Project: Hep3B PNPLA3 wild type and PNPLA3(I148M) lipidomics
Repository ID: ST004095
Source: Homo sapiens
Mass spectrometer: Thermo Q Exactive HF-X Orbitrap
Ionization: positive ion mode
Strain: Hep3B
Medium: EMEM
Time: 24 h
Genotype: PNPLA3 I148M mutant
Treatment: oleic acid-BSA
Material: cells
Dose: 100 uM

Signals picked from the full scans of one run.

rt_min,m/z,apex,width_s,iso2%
20.89,570.457,1.6e6,19,-
20.89,1833.589,1.6e6,9,-
20.89,658.595,1.5e6,19,-
20.89,627.535,1.4e6,11,-
20.90,1891.663,6.1e6,4,81
20.90,1036.889,4.2e6,5,-
20.90,1917.676,4.2e6,4,86
20.90,963.835,3.2e6,5,-
20.90,949.760,2.1e6,6,-
20.90,245.211,1.5e6,4,-
20.90,245.218,1.4e6,4,-
20.92,1816.633,7.5e6,5,-
20.92,959.802,6.6e6,8,-
20.92,862.784,5.6e6,5,-
20.92,1364.205,5.1e6,4,-
20.92,1363.204,3.7e6,4,-
20.92,972.859,3.3e6,5,-
20.92,937.762,2.9e6,5,-
20.92,917.942,2.4e6,4,-
20.92,589.519,2.4e6,8,-
20.92,229.210,1.2e6,5,-
20.93,1801.617,7.2e6,12,96
20.95,898.634,3.2e6,5,-
20.95,883.103,3.0e6,5,-
20.95,1563.401,3.0e6,8,-
20.95,937.821,1.6e6,10,-
20.95,496.420,1.0e6,12,-
20.95,600.468,8.2e5,11,-
20.96,911.745,6.0e6,5,28
20.96,891.923,4.8e6,4,-
20.96,891.717,4.5e6,5,-
20.96,891.737,3.2e6,4,-
20.96,1769.560,2.8e6,4,-
20.96,222.700,2.0e6,5,-
20.96,222.706,1.8e6,5,-
20.96,222.951,1.4e6,5,-
20.96,834.791,1.2e6,4,-
20.96,875.790,1.1e6,7,-
20.98,1589.418,3.0e6,5,79
20.98,933.864,2.6e6,4,-
20.98,1743.544,2.3e6,4,-
20.98,967.879,2.0e6,12,-
20.98,701.583,1.1e6,6,-
20.99,920.825,6.9e6,5,20
20.99,563.503,4.3e6,8,-
20.99,1564.404,4.1e6,7,-
20.99,718.645,3.4e6,19,-
20.99,865.902,2.4e6,5,-
20.99,1416.237,1.6e6,5,-
20.99,658.509,1.5e6,7,-
20.99,653.550,1.4e6,8,-
20.99,664.457,1.2e6,10,-
20.99,217.104,1.1e6,8,-
21.01,885.730,5.3e6,5,-
21.01,684.611,2.7e6,56,-
21.01,729.657,2.2e6,16,-
21.01,666.658,2.1e6,25,-
21.01,614.483,1.9e6,13,-
21.01,419.315,1.7e6,13,-
21.01,707.600,1.6e6,6,-
21.01,989.852,1.5e6,5,-
21.01,384.325,1.3e6,13,-
21.02,1011.833,6.5e6,5,-
21.02,1685.554,4.7e6,4,51
21.02,746.658,3.3e6,11,-
21.02,1062.905,3.0e6,5,-
21.02,1027.809,2.1e6,5,-
21.02,760.583,1.9e6,5,-
21.02,895.820,1.7e6,9,-
21.02,580.538,1.4e6,5,-
21.02,537.487,1.3e6,5,-
21.04,843.740,6.3e6,5,-
21.04,699.602,3.6e6,58,-
21.04,911.800,1.1e6,4,-
21.04,512.416,1.1e6,14,-
21.05,933.787,6.9e6,5,-
21.05,1036.889,4.8e6,4,-
21.05,723.601,3.9e6,9,-
21.05,665.654,3.6e6,20,-
21.05,1917.674,1.9e6,5,-
21.05,1945.700,1.8e6,5,-
21.05,963.836,1.8e6,5,-
21.05,1891.664,1.8e6,5,-
21.05,1022.907,1.7e6,5,-
21.05,540.447,1.3e6,12,-
21.07,1001.792,4.4e6,4,-
21.07,1058.910,3.4e6,4,-
21.07,679.566,1.3e6,5,-
21.08,994.877,6.4e6,4,-
21.08,703.625,6.2e6,21,-
21.08,1893.677,5.8e6,4,94
21.08,313.321,2.0e6,60,-
21.10,913.819,3.4e6,6,-
21.10,668.617,2.4e6,10,-
21.11,1867.662,7.6e6,4,-
21.11,971.878,5.3e6,7,-
21.11,915.827,1.6e6,4,-
21.13,204.847,6.6e6,4,-
21.13,205.070,6.0e6,4,-
21.13,972.893,5.2e6,7,-
21.13,204.965,4.8e6,4,-
21.13,232.707,4.3e6,6,-
21.13,931.333,3.7e6,6,-
21.13,232.958,3.0e6,6,-
21.13,205.187,2.0e6,4,-
21.13,232.836,1.7e6,4,-
21.14,923.586,6.0e6,4,-
21.14,940.227,5.5e6,4,-
21.14,232.714,4.1e6,6,-
21.15,202.068,6.0e6,4,-
21.15,201.957,4.3e6,5,-
21.15,202.180,4.0e6,4,-
21.15,1823.608,3.7e6,4,-
21.15,202.074,3.4e6,4,-
21.15,666.601,2.0e6,23,-
21.15,634.575,2.0e6,5,-
21.18,896.922,7.0e6,6,-
21.18,912.846,6.6e6,5,-
21.18,913.863,4.1e6,5,-
21.18,226.204,3.6e6,5,-
21.18,887.806,3.2e6,5,-
21.18,904.339,3.1e6,4,-
21.18,226.455,2.6e6,6,-
21.20,1797.594,6.6e6,5,-
21.20,925.763,3.5e6,6,-
21.20,226.210,3.0e6,6,-
21.22,214.379,6.6e6,9,-
21.23,1771.572,4.7e6,5,-
21.23,886.484,3.8e6,5,-
21.23,871.246,3.7e6,4,-
21.23,1527.400,3.3e6,7,-
21.23,219.700,2.7e6,4,-
21.23,219.706,2.3e6,4,-
21.23,219.951,2.0e6,4,-
21.25,934.843,7.4e6,4,-
21.25,899.745,4.5e6,4,-
21.25,1744.558,3.4e6,4,83
21.25,887.499,2.4e6,5,-
21.25,614.483,2.0e6,29,-
21.26,1476.376,2.7e6,4,-
21.27,908.827,7.9e6,4,-
21.27,1501.384,6.1e6,6,56
21.27,873.730,4.8e6,4,-
21.27,640.603,3.3e6,7,-
21.27,1754.617,2.1e6,4,-
21.27,1870.677,1.4e6,4,-
21.27,549.487,1.3e6,4,-
21.27,213.447,1.2e6,4,-
21.27,701.585,8.3e5,6,-
21.29,994.878,5.2e6,6,-
21.29,845.569,3.2e6,4,-
21.29,860.126,3.0e6,4,-
21.29,1938.774,1.1e6,4,-
21.29,1911.744,9.4e5,5,-
21.29,746.563,6.7e5,16,-
21.30,1013.849,4.3e6,4,26
21.30,1237.154,4.0e6,4,-
21.30,671.574,2.4e6,5,-
21.30,1912.760,2.3e6,4,-
21.30,672.576,1.7e6,4,-
21.30,1834.709,1.4e6,4,-
21.30,600.468,1.2e6,16,-
21.30,1020.897,1.0e6,6,-
21.30,1268.128,1.0e6,4,-
21.30,608.568,1.0e6,4,-
21.30,371.435,7.5e5,4,-
21.30,527.434,6.1e5,11,-
21.32,1808.697,3.1e6,4,-
21.32,570.457,2.4e6,10,-
21.32,215.179,2.3e6,5,-
21.32,243.211,2.2e6,8,-
21.32,1859.725,2.1e6,4,-
21.32,259.242,2.0e6,4,-
21.32,287.273,1.6e6,5,-
21.32,1885.730,1.4e6,5,101
21.32,702.535,1.4e6,15,-
21.32,233.226,1.2e6,6,-
21.32,1029.824,1.1e6,6,-
21.32,247.242,9.7e5,5,-
21.32,848.769,9.6e5,13,-
21.32,203.179,9.4e5,7,-
21.32,1295.146,7.9e5,4,-
21.32,350.326,6.9e5,11,-
21.33,697.589,4.8e6,4,-
21.33,961.818,3.1e6,10,-
21.33,744.664,2.6e6,4,-
21.33,257.226,2.4e6,5,-
21.33,965.794,1.5e6,5,-
21.33,391.284,1.3e6,13,-
21.33,229.195,1.3e6,4,-
21.33,338.341,1.2e6,15,-
21.33,713.563,1.2e6,8,-
21.33,977.794,1.1e6,8,-
21.33,273.257,9.5e5,5,-
21.33,565.566,8.3e5,14,-
21.33,723.510,8.2e5,12,-
21.33,403.232,8.0e5,11,-
21.33,963.827,7.0e5,10,-
21.33,672.526,6.0e5,11,-
21.33,408.368,5.8e5,11,-
